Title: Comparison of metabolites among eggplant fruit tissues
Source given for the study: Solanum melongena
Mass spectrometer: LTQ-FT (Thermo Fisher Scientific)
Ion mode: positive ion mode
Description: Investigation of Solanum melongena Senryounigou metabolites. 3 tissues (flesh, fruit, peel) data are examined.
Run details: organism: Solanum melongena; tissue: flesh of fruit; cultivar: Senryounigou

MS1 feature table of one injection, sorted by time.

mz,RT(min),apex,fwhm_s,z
1139.490,43.10,8.8e2,36,-
188.013,43.10,6.7e2,28,-
1125.775,43.10,5.6e2,17,-
376.050,43.15,1.4e3,33,-
740.544,43.15,1.0e3,44,-
189.014,43.15,9.0e2,27,-
469.354,43.20,2.6e3,124,-
376.019,43.20,2.5e3,22,-
1140.701,43.20,2.2e3,235,-
1102.582,43.20,9.7e2,55,-
379.047,43.20,6.6e2,53,-
236.185,43.24,2.0e3,25,-
841.514,43.24,1.2e3,36,-
551.341,43.24,7.3e2,33,-
569.818,43.24,6.1e2,19,-
1140.745,43.29,1.6e3,132,-
1101.642,43.29,1.2e3,16,-
722.484,43.29,1.0e3,44,-
810.828,43.29,7.0e2,30,-
188.018,43.33,9.2e2,27,-
379.031,43.33,8.0e2,63,-
711.460,43.33,7.6e2,22,-
540.592,43.33,7.5e2,33,-
378.016,43.38,2.3e3,16,-
1119.604,43.38,8.6e2,19,-
376.019,43.42,2.2e3,71,-
188.017,43.42,1.3e3,149,-
520.345,43.42,1.1e3,14,-
590.330,43.47,2.5e3,27,-
1132.789,43.47,2.3e3,148,-
736.492,43.47,1.6e3,71,-
609.321,43.47,8.2e2,47,-
380.038,43.52,1.9e3,186,-
573.289,43.52,1.1e3,33,-
812.419,43.52,6.6e2,25,-
1118.551,43.56,1.3e3,55,-
810.873,43.56,1.2e3,230,-
1145.609,43.56,1.1e3,14,-
756.555,43.56,1.0e3,22,-
555.304,43.56,9.5e2,19,-
573.327,43.56,8.9e2,27,-
573.260,43.56,8.6e2,30,-
1146.755,43.61,1.9e3,63,-
573.282,43.61,1.6e3,33,-
559.353,43.61,1.1e3,99,-
566.349,43.61,7.1e2,22,-
1132.652,43.65,1.4e3,63,1
555.273,43.65,1.3e3,38,-
609.267,43.70,2.0e3,127,-
1119.782,43.70,1.6e3,66,-
700.448,43.70,1.3e3,11,-
573.317,43.70,1.2e3,47,-
810.350,43.70,9.5e2,69,-
540.929,43.70,6.6e2,25,-
380.047,43.70,6.0e2,22,-
1118.630,43.74,1.3e3,63,-
1132.570,43.74,1.0e3,128,-
378.008,43.74,9.2e2,41,-
740.549,43.74,7.9e2,25,-
1102.623,43.84,1.3e3,38,-
309.998,43.84,1.1e3,105,-
1102.537,43.84,8.9e2,19,-
685.500,43.84,7.1e2,52,-
391.289,43.84,7.0e2,25,-
380.015,43.84,6.5e2,27,-
741.526,43.88,2.9e3,123,-
716.568,43.88,1.1e3,58,-
1103.757,43.88,6.5e2,14,-
1123.621,43.93,1.7e3,22,-
728.545,43.93,8.6e2,86,-
858.541,43.97,1.6e3,74,-
1124.476,43.97,5.8e2,25,3
1120.752,44.02,2.1e3,28,-
469.354,44.02,2.0e3,140,-
1133.792,44.02,1.5e3,94,-
610.299,44.02,9.5e2,49,-
339.345,44.02,9.4e2,30,-
376.010,44.02,6.9e2,25,-
540.615,44.06,1.7e3,22,-
378.050,44.06,1.2e3,49,-
1102.605,44.06,9.8e2,33,-
1125.560,44.06,8.8e2,36,-
626.280,44.06,8.3e2,11,-
541.282,44.11,2.5e3,64,-
378.016,44.11,2.4e3,58,-
569.829,44.11,9.9e2,48,-
726.473,44.11,7.3e2,30,-
1118.776,44.16,2.8e3,236,-
841.513,44.16,1.2e3,33,-
810.460,44.16,1.2e3,128,-
702.472,44.16,9.8e2,33,-
810.327,44.16,9.3e2,94,-
1119.635,44.16,8.8e2,37,-
551.330,44.16,5.8e2,28,-
1140.570,44.20,1.4e3,143,-
1119.856,44.20,1.4e3,49,-
376.053,44.20,7.5e2,27,-
710.484,44.25,2.0e3,127,-
1125.744,44.25,8.9e2,47,-
1132.646,44.29,9.6e2,14,-
